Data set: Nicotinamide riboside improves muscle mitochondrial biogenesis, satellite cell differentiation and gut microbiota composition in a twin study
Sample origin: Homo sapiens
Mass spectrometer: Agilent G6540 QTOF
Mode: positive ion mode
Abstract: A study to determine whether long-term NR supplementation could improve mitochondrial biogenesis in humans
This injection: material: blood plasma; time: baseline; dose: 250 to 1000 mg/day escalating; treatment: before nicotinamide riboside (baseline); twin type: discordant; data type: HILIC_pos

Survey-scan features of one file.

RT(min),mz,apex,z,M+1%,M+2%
5.34,147.045,8.2e2,-,-,-
5.34,457.160,7.3e2,-,-,-
5.34,780.634,7.2e2,-,-,-
5.34,334.136,7.0e2,-,-,-
5.34,658.509,5.8e2,-,-,-
5.34,415.056,5.6e2,-,-,-
5.34,528.199,5.3e2,-,-,-
5.34,309.226,5.3e2,-,-,-
5.35,572.236,4.3e2,-,-,-
5.36,245.149,6.6e2,-,-,-
5.36,295.213,5.5e2,-,-,-
5.36,615.487,4.3e2,-,-,-
5.37,663.457,5.0e2,-,-,-
5.37,432.169,4.5e2,-,-,-
5.37,388.355,4.0e2,-,-,-
5.37,223.152,4.0e2,-,-,-
5.37,311.250,3.9e2,-,-,-
5.37,403.149,3.9e2,-,-,-
5.38,546.488,8.6e2,-,-,-
5.38,414.270,7.3e2,-,-,-
5.38,223.116,5.3e2,-,-,-
5.38,128.081,4.6e2,-,-,-
5.39,276.144,2.0e3,1,24,-
5.39,362.331,7.2e2,-,-,-
5.39,212.142,6.5e2,-,-,-
5.39,360.127,5.4e2,-,-,-
5.39,90.935,4.0e2,-,-,-
5.40,142.098,8.2e2,-,-,-
5.40,265.023,6.8e2,-,-,-
5.40,244.191,4.0e2,-,-,-
5.41,413.266,2.0e3,-,-,-
5.41,80.948,1.5e3,-,-,-
5.41,431.162,8.9e2,-,-,-
5.41,168.124,8.8e2,-,-,-
5.41,275.008,5.4e2,-,-,-
5.41,145.100,5.4e2,-,-,-
5.41,148.098,5.2e2,-,-,-
5.41,358.366,4.0e2,-,-,-
5.42,266.173,1.4e3,-,-,-
5.42,685.435,1.1e3,-,-,-
